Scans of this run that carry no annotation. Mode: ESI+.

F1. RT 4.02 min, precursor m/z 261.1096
mz_array: [261.112,237.072,112.920,100.989,146.895,197.164,174.983,237.036,99.082,149.009,219.086,215.032]
intensity_array: [100,15,12,11,11,11,11,11,10,9,9,7]

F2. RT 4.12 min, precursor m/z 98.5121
mz_array: [96.007,87.003,76.018,88.020]
intensity_array: [100,91,34,27]

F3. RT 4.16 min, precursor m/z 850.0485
mz_array: [807.996,675.982,229.919,228.907,248.917,809.012,227.926,471.961,153.983,449.829,499.952,325.913,603.021,649.477]
intensity_array: [100,19,14,9,8,7,6,6,6,5,5,5,5,5]

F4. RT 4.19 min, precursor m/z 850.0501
mz_array: [808.006,809.012,675.982,299.928,319.936,850.042,212.912,245.936,175.988,248.918,227.928,523.942,415.981,159.014]
intensity_array: [100,21,13,12,12,11,10,9,9,8,8,7,7,6]

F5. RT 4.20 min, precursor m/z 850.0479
mz_array: [808.000,808.996,245.940,543.958,675.975,563.963,305.986,557.541,227.926,352.050,652.926,808.201,191.962,230.969]
intensity_array: [100,17,16,8,8,8,5,5,5,5,5,5,5,4]

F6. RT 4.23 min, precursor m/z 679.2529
mz_array: [365.135,337.103,366.141,509.063,463.538,480.862,588.930,176.973,341.026,369.147,409.151,539.051,291.193,389.091]
intensity_array: [100,54,14,12,11,11,11,10,10,10,10,10,9,9]

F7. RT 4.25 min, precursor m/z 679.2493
mz_array: [365.144,337.109,338.108,366.136,409.161,328.904,244.099,397.665,543.025,132.978,244.907,322.994,335.248,441.100]
intensity_array: [100,45,19,17,13,12,12,12,12,10,10,10,10,10]

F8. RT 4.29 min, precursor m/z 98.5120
mz_array: [87.003,96.012,90.947,75.947]
intensity_array: [100,31,29,26]

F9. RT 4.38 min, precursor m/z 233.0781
mz_array: [233.081,149.006,197.011,155.103,212.947,205.916,120.992,139.079,174.051,105.016,127.009,223.054,106.038,112.909]
intensity_array: [100,24,21,19,16,15,14,14,14,12,12,12,10,9]

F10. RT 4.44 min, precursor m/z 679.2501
mz_array: [365.135,337.102,366.138,368.956,236.963,451.023,628.442,96.058,469.120,160.997,323.968,365.180,295.068,363.943]
intensity_array: [100,48,41,14,14,13,13,12,11,11,11,11,11,11]

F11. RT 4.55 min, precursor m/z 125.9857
mz_array: [84.958,102.967,116.967,121.015]
intensity_array: [100,12,9,5]

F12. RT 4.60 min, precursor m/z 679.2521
mz_array: [365.138,366.141,337.103,160.992,338.106,324.785,503.549,378.900,613.050,471.043,256.093,337.207,102.971,266.959]
intensity_array: [100,66,40,29,25,23,23,18,18,17,16,16,15,15]

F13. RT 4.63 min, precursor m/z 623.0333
mz_array: [623.030,229.924,407.053,475.984,393.977,455.988,247.934,267.935,248.976,246.922,331.948,287.946,188.954,164.959]
intensity_array: [100,93,51,49,46,44,39,39,38,36,36,34,33,33]

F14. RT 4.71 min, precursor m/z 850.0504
mz_array: [808.000,809.010,675.970,154.998,850.046,246.915,299.930,227.925,236.960,245.933,339.947,234.976,717.417,248.923]
intensity_array: [100,28,17,15,15,12,12,11,10,10,8,6,6,6]

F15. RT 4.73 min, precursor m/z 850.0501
mz_array: [807.999,675.986,808.996,850.037,299.925,228.909,227.929,809.986,370.963,693.992,245.939,229.923,340.117,247.929]
intensity_array: [100,17,12,8,8,7,6,6,5,5,5,4,4,4]

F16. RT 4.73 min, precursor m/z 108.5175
mz_array: [96.010,87.005,104.017,89.001,85.021,105.005,77.993]
intensity_array: [100,92,24,23,18,18,10]

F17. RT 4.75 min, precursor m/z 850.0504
mz_array: [808.005,809.007,245.939,543.963,225.931,675.984,175.988,299.930,228.909,207.932,807.915,526.517,266.929,215.054]
intensity_array: [100,17,13,10,9,8,6,6,6,5,5,5,5,4]

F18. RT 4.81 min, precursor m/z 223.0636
mz_array: [209.007,105.032,189.004,191.001,178.954,83.085,164.985,176.896,198.020,110.952,120.993,159.944,178.054,198.109]
intensity_array: [100,60,42,40,34,31,29,27,27,25,25,25,24,23]

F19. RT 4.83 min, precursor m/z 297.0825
mz_array: [281.052,265.025,284.042,283.035,121.100,77.039,147.017,240.954,292.918,194.992,85.027,229.004,258.246,277.222]
intensity_array: [100,86,60,59,54,51,51,51,49,47,45,45,45,45]

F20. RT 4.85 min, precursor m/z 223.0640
mz_array: [207.030,223.066,209.012,196.005,191.008,105.032,184.004,195.031,131.001,216.961,118.995,120.999,176.070,208.034]
intensity_array: [100,82,46,28,22,21,20,20,18,17,17,17,17,16]

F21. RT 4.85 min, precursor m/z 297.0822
mz_array: [284.029,225.042,77.040,267.001,191.005,286.064,225.023,283.043,243.921,159.118,235.138,249.987,277.216,280.231]
intensity_array: [100,94,80,75,58,58,57,57,55,54,52,52,52,49]

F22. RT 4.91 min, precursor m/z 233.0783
mz_array: [233.081,117.001,118.922,181.049,207.032,149.941,132.944,136.118,215.021,84.958,99.986,189.043,214.996,172.956]
intensity_array: [100,19,19,17,17,17,15,15,13,13,13,13,13,12]

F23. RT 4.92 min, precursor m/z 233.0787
mz_array: [233.081,105.033,163.032,155.072,215.026,209.062,160.065,123.084,86.103,185.052,135.973,202.069,169.118,81.069]
intensity_array: [100,32,22,19,19,16,16,15,14,13,12,12,12,11]

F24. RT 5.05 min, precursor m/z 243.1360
mz_array: [243.138,157.013,113.037,185.048,196.036,222.072,178.018,203.099,160.964,185.981,203.020,217.113,141.955,169.091]
intensity_array: [100,23,20,18,18,17,17,16,14,14,14,13,13,13]

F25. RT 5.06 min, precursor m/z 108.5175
mz_array: [87.004,96.009,90.904,105.014,95.010,77.998]
intensity_array: [100,75,10,9,7,4]

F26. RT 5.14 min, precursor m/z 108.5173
mz_array: [96.007,105.014,87.000,97.010,90.948,77.996,78.098]
intensity_array: [100,82,55,48,27,25,13]

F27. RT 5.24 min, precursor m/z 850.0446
mz_array: [807.999,808.995,675.976,563.966,299.942,228.908,250.913,246.922,227.936,523.958,723.549,635.962,308.964,264.174]
intensity_array: [100,20,13,10,7,7,6,5,5,4,4,4,4,4]

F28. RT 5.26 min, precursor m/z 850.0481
mz_array: [808.004,675.982,809.003,850.048,245.939,170.913,227.929,299.929,451.941,458.044,134.968,305.085,357.020,807.691]
intensity_array: [100,17,14,12,8,7,7,7,6,6,6,6,6,6]

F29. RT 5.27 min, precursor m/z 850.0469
mz_array: [808.001,675.981,809.027,245.934,212.917,227.925,563.966,175.986,232.923,247.933,407.060,655.981,713.051,255.920]
intensity_array: [100,21,12,12,12,11,8,8,8,6,6,6,6,6]

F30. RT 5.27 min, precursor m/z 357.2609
mz_array: [357.264,355.280,163.076,304.998,195.139,100.035,191.952,280.093,93.074,175.949,313.204,314.201,323.230,131.086]
intensity_array: [100,34,28,16,15,14,14,12,11,11,9,9,9,8]

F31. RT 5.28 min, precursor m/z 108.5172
mz_array: [87.004,96.010,105.037,86.005,77.997,82.997,86.949,87.063,86.924]
intensity_array: [100,29,12,12,11,9,9,6,5]

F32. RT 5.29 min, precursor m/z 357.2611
mz_array: [357.262,163.080,323.239,105.031,186.000,188.058,313.009,84.959,97.989,169.104,135.082,240.010,312.045,99.062]
intensity_array: [100,63,15,15,13,11,10,9,8,8,8,8,7,7]

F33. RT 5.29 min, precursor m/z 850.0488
mz_array: [808.002,808.987,675.989,319.933,359.945,248.918,227.926,244.932,850.054,245.934,635.969,299.938,236.963,316.934]
intensity_array: [100,25,22,19,17,13,12,12,12,11,10,9,9,8]

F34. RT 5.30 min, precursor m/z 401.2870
mz_array: [401.284,399.073,331.037,90.056,163.074,206.036,334.993,197.008,105.035,179.006,249.047,256.939,114.062,314.871]
intensity_array: [100,32,14,14,12,12,11,10,10,10,10,9,9,9]

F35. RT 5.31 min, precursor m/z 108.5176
mz_array: [96.009,87.004,77.998,105.015,97.931,94.014,88.014]
intensity_array: [100,95,30,15,13,11,6]

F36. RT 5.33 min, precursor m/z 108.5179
mz_array: [96.009,87.005,77.999,80.059,81.937,90.903]
intensity_array: [100,98,32,13,12,11]

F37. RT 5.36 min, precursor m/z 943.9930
mz_array: [943.990,319.794,541.866,337.087,259.020,537.201,757.052,869.208,167.809,587.590,815.063,941.974,337.280,476.004]
intensity_array: [100,15,13,12,12,12,12,12,12,11,11,11,10,10]

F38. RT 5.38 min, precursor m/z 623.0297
mz_array: [623.031,540.006,248.915,331.952,246.917,351.956,250.915,393.964,170.972,558.020,245.941,354.941,212.915,125.989]
intensity_array: [100,68,46,46,41,39,37,36,32,32,31,28,28,27]

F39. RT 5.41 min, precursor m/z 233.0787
mz_array: [233.081,221.139,132.039,207.115,220.123,172.036,105.033,153.051,134.886,157.015,168.980,184.013,159.984,178.074]
intensity_array: [100,15,12,12,11,10,10,10,9,9,9,9,8,7]

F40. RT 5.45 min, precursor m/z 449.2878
mz_array: [449.286,156.077,407.061,179.005,337.159,263.136,208.048,98.035,358.103,255.002,339.165,336.201,147.115,182.033]
intensity_array: [100,9,6,5,4,3,3,3,3,3,3,2,2,2]

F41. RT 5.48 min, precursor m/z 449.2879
mz_array: [449.285,179.957,221.122,105.027,341.132,294.994,200.939,196.880,226.970,116.997,163.998,186.086,184.958,407.076]
intensity_array: [100,14,13,12,12,11,11,10,10,10,9,9,9,9]

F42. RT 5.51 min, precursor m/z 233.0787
mz_array: [233.082,105.033,160.079,98.952,175.036,211.082,139.003,149.001,172.054,194.969,192.949,178.994,198.082,215.022]
intensity_array: [100,31,18,14,12,12,12,11,9,9,8,8,8,8]

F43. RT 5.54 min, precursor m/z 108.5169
mz_array: [96.008,87.003,98.011,88.005,86.006,97.008,82.994,97.931,81.936,95.926,96.127]
intensity_array: [100,87,15,15,14,13,12,9,8,7,7]

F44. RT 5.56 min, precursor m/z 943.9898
mz_array: [943.990,80.949,529.009,718.440,822.955,337.110,254.932,320.991,641.772,826.870,263.054,250.013,705.835,738.840]
intensity_array: [100,21,17,17,16,16,15,13,13,13,12,12,12,12]

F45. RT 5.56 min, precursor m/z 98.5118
mz_array: [87.005,96.010,97.008,78.026,88.003,86.007]
intensity_array: [100,66,32,21,19,14]

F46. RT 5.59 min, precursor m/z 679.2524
mz_array: [365.136,337.101,366.141,243.100,338.110,195.137,465.236,302.100,333.142,210.924,245.100,367.142,151.063,326.768]
intensity_array: [100,35,19,13,12,10,8,8,8,8,8,8,7,7]

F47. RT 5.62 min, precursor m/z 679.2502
mz_array: [365.134,337.104,452.978,338.103,672.920,585.978,569.226,117.957,121.101,380.245,513.420,162.919,313.003,233.044]
intensity_array: [100,94,18,17,17,17,15,15,15,15,15,14,14,14]

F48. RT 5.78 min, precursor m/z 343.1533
mz_array: [105.033,163.077,86.097,77.005,159.050,187.097,294.911,225.043,215.027,95.049,111.080,267.016,144.005,173.099]
intensity_array: [100,50,11,10,8,7,6,6,6,5,5,5,5,5]

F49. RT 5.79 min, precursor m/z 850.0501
mz_array: [808.002,809.012,675.985,245.942,260.948,850.056,655.971,563.978,223.978,277.927,348.979,401.240,154.967,165.097]
intensity_array: [100,22,13,11,7,7,6,6,5,5,5,5,5,4]

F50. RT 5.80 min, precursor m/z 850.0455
mz_array: [808.003,675.986,245.937,808.997,228.913,227.928,225.931,676.987,850.050,248.915,167.937,175.992,247.930,317.937]
intensity_array: [100,14,11,8,8,7,6,6,6,5,4,4,4,4]

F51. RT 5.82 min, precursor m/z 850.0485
mz_array: [807.999,809.010,850.049,675.975,236.960,248.918,232.920,182.967,245.936,299.935,808.146,439.996,319.929,227.928]
intensity_array: [100,23,18,17,13,12,9,9,9,8,7,7,7,6]

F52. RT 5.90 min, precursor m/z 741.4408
mz_array: [741.438,738.509,739.508,164.089,672.893,295.009,393.025,287.142,133.087,153.021,215.016,737.494,206.934,237.893]
intensity_array: [100,19,7,6,6,6,6,5,5,5,5,5,4,4]

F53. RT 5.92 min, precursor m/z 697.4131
mz_array: [697.408,693.458,694.485,408.663,353.199,151.016,282.104,214.975,376.217,461.057,555.204,104.108,417.041,695.481]
intensity_array: [100,11,10,10,8,7,7,7,6,6,6,6,6,6]

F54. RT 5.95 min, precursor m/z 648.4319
mz_array: [337.106,648.436,121.064,338.106,133.087,277.216,205.956,171.066,503.004,137.062,337.159,559.384,332.138,454.798]
intensity_array: [100,22,18,18,14,11,10,9,8,7,7,7,7,7]

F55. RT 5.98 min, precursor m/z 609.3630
mz_array: [609.359,337.118,331.141,154.991,567.082,139.008,332.971,245.108,607.420,394.310,223.044,135.084,292.233,359.191]
intensity_array: [100,13,10,6,6,6,6,5,5,5,5,5,5,5]

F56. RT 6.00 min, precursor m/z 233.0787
mz_array: [233.077,105.033,196.004,77.006,155.108,210.133,148.053,215.022,123.968,170.152,213.040,229.029,84.957,149.044]
intensity_array: [100,17,13,10,10,10,9,9,9,9,9,9,9,9]

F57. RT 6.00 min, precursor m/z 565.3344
mz_array: [565.335,133.082,458.981,225.016,337.101,421.021,310.767,562.403,295.232,125.018,563.354,507.994,407.062,519.280]
intensity_array: [100,6,6,5,5,5,5,5,5,5,4,4,4,4]

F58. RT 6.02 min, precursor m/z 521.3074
mz_array: [521.308,507.499,126.027,365.134,395.982,310.103,227.059,517.575,196.174,187.051,339.228,357.948,404.488,376.304]
intensity_array: [100,17,8,6,5,4,4,4,4,4,4,4,4,4]

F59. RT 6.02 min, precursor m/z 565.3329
mz_array: [565.337,535.128,318.969,316.110,213.112,489.039,197.007,288.903,189.011,220.841,338.101,347.162,180.126,312.237]
intensity_array: [100,10,10,9,8,8,8,8,7,7,7,7,7,7]

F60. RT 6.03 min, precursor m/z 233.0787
mz_array: [233.077,160.910,215.025,198.136,210.927,191.925,133.925,119.954,133.047,105.069,148.973,105.030,165.002,151.939]
intensity_array: [100,18,16,14,13,12,11,11,10,9,8,8,6,5]

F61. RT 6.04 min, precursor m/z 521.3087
mz_array: [521.309,442.485,175.042,404.488,519.342,397.883,460.484,309.179,89.060,193.126,264.895,237.117,406.006,301.062]
intensity_array: [100,10,8,7,7,7,7,6,6,6,6,6,6,6]

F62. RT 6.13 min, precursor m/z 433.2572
mz_array: [433.257,397.221,261.115,392.662,211.985,221.083,197.006,236.076,122.970,274.931,397.073,123.079,163.071,222.981]
intensity_array: [100,15,13,12,12,12,11,11,10,10,10,10,9,8]

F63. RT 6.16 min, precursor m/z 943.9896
mz_array: [943.995,858.234,140.066,251.071,295.184,373.062,357.253,595.097,466.051,622.802,388.910,908.061,341.000,868.779]
intensity_array: [100,18,16,15,15,15,15,14,14,14,13,13,12,12]

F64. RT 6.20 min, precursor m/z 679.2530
mz_array: [365.136,337.103,366.137,642.507,166.099,338.105,302.063,98.950,199.068,637.043,325.182,230.974,366.167,463.494]
intensity_array: [100,59,19,19,17,17,15,14,14,13,13,11,11,11]

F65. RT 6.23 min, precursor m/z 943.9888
mz_array: [943.981,505.296,470.144,361.986,682.805,653.621,870.762,181.080,200.926,435.088,843.932,401.003,602.088,252.837]
intensity_array: [100,22,18,16,16,14,13,12,12,12,12,12,12,11]

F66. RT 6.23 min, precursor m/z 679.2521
mz_array: [365.138,337.108,338.111,366.144,134.094,480.325,314.821,139.007,148.056,266.996,624.918,332.965,484.840,221.079]
intensity_array: [100,24,22,16,7,7,6,6,6,6,6,5,5,5]

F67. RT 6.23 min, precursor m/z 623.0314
mz_array: [623.033,225.930,245.939,351.961,210.918,287.948,229.921,558.013,619.440,350.945,393.967,243.938,331.951,247.933]
intensity_array: [100,77,71,69,66,63,59,50,48,45,43,43,41,40]

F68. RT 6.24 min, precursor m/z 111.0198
mz_array: [97.010,106.014,88.004,87.004,78.998,109.018,98.002,83.998,96.011,98.962,108.039,89.001,105.970,107.012]
intensity_array: [100,53,47,18,16,14,14,11,10,9,5,5,5,5]

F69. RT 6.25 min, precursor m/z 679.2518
mz_array: [365.140,337.106,366.133,338.111,294.034,149.058,367.024,339.116,366.165,411.374,447.200,551.937,369.981,677.299]
intensity_array: [100,56,27,18,9,9,8,7,7,7,7,7,7,7]

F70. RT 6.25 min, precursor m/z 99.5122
mz_array: [97.010,88.005,87.004,98.008,79.001,96.000,88.022,97.956]
intensity_array: [100,40,24,17,15,14,14,10]

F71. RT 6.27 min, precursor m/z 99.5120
mz_array: [88.004,97.010,77.998,87.004,98.005,96.009,78.998,88.027,89.000,90.948,82.067,87.041,94.026]
intensity_array: [100,53,40,39,30,28,23,18,16,14,13,12,4]

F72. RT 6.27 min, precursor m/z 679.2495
mz_array: [365.140,337.101,366.136,367.142,361.236,306.992,145.064,219.135,484.861,137.102,213.115,354.817,220.108,202.872]
intensity_array: [100,65,24,23,15,14,13,13,13,13,12,11,11,11]

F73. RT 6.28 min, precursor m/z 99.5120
mz_array: [97.008,87.004,88.005,96.011,97.952,77.993]
intensity_array: [100,41,27,15,12,6]

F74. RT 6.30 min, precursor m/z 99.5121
mz_array: [97.009,96.008,87.004,88.020,88.003,78.998,89.002,98.006]
intensity_array: [100,32,26,11,11,10,8,4]

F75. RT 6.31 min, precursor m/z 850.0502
mz_array: [807.999,675.969,563.962,245.936,809.004,319.938,215.969,451.960,249.909,543.950,502.195,115.962,222.952,472.947]
intensity_array: [100,18,14,10,10,8,6,5,5,4,4,4,4,4]

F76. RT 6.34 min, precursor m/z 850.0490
mz_array: [808.004,809.014,850.051,228.909,675.979,246.922,247.934,227.929,245.940,655.983,694.019,808.942,776.869,317.940]
intensity_array: [100,29,22,13,10,9,6,5,5,5,5,5,5,5]

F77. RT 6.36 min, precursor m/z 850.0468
mz_array: [808.004,245.936,809.005,227.925,228.909,675.987,563.961,317.948,212.918,695.996,154.008,277.941,229.921,288.019]
intensity_array: [100,22,19,14,10,9,8,7,6,5,5,5,5,5]

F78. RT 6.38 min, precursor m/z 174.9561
mz_array: [151.940,133.928,92.902,132.939,169.960,159.008,134.073,135.927,145.986,153.937,156.986,91.901,163.884,164.135]
intensity_array: [100,20,19,13,13,13,12,11,11,9,8,7,7,5]

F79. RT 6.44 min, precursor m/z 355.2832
mz_array: [355.283,183.034,230.149,186.999,184.078,197.010,121.068,131.087,152.161,277.071,295.879,103.055,213.069,332.190]
intensity_array: [100,11,11,10,9,9,9,9,9,9,9,8,8,8]

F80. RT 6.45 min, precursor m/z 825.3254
mz_array: [511.210,512.213,337.109,513.214,338.110,822.033,105.069]
intensity_array: [100,32,10,4,3,3,2]

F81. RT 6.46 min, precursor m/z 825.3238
mz_array: [511.211,512.214,337.103,513.200,338.103,822.033,510.319,514.214,511.890,407.844,823.013,644.622,817.458,609.270]
intensity_array: [100,47,18,6,6,3,3,3,3,3,3,2,2,2]

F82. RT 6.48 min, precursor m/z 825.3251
mz_array: [511.209,512.212,337.107,338.106,823.010,184.076,435.106,263.147,822.004,229.927,410.991,555.715,333.954,334.898]
intensity_array: [100,21,10,9,9,6,6,5,5,5,5,5,5,4]

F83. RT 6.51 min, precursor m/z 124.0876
mz_array: [124.089,84.959,105.943,115.963]
intensity_array: [100,31,18,10]

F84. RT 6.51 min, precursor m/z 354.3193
mz_array: [225.144,331.302,142.999,229.146,163.072,117.074,118.077,333.311,243.216,249.233,118.963,158.966,160.955,189.075]
intensity_array: [100,80,64,60,53,52,49,49,46,43,42,42,41,41]

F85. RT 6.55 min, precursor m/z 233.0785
mz_array: [233.082,215.023,87.006,190.938,209.064,169.947,186.963,108.054,157.022,173.970,193.120,209.960,150.947]
intensity_array: [100,10,10,10,9,9,8,8,8,7,6,5,4]

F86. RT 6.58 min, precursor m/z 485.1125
mz_array: [485.116,227.041,225.040,122.068,148.085,303.064,343.136,139.116,155.862,271.833,378.182,145.054,402.935,154.026]
intensity_array: [100,18,11,10,10,9,9,9,9,9,9,9,8,8]

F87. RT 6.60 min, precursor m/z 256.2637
mz_array: [256.261,102.092,95.014,212.147,118.967,111.081,221.161,115.075,121.092,94.959,247.045,158.980,246.068]
intensity_array: [100,12,11,11,8,7,7,6,6,6,5,5,4]

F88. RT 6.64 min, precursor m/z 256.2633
mz_array: [256.261,88.075,102.088,174.967,154.938,210.967,94.947,214.002,102.965,123.076,249.918,130.962,105.034,170.010]
intensity_array: [100,24,17,17,14,14,13,13,11,11,11,10,9,9]

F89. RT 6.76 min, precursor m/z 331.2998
mz_array: [149.060,105.030,77.041,160.993,133.088,223.077,218.870,97.102,331.303,77.008,158.827,83.079,136.084,122.878]
intensity_array: [100,24,19,19,18,17,17,16,15,14,13,13,13,12]

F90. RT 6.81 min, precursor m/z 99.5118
mz_array: [97.009,88.003,98.009,78.998,87.002,96.013,88.022]
intensity_array: [100,52,41,20,19,15,8]

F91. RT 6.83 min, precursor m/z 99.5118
mz_array: [97.008,88.003,98.009,78.999,89.000,96.009,88.023,75.008,93.001,80.974]
intensity_array: [100,39,36,17,12,9,8,8,7,5]

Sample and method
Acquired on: maXis
Sample: run type: blank
Project: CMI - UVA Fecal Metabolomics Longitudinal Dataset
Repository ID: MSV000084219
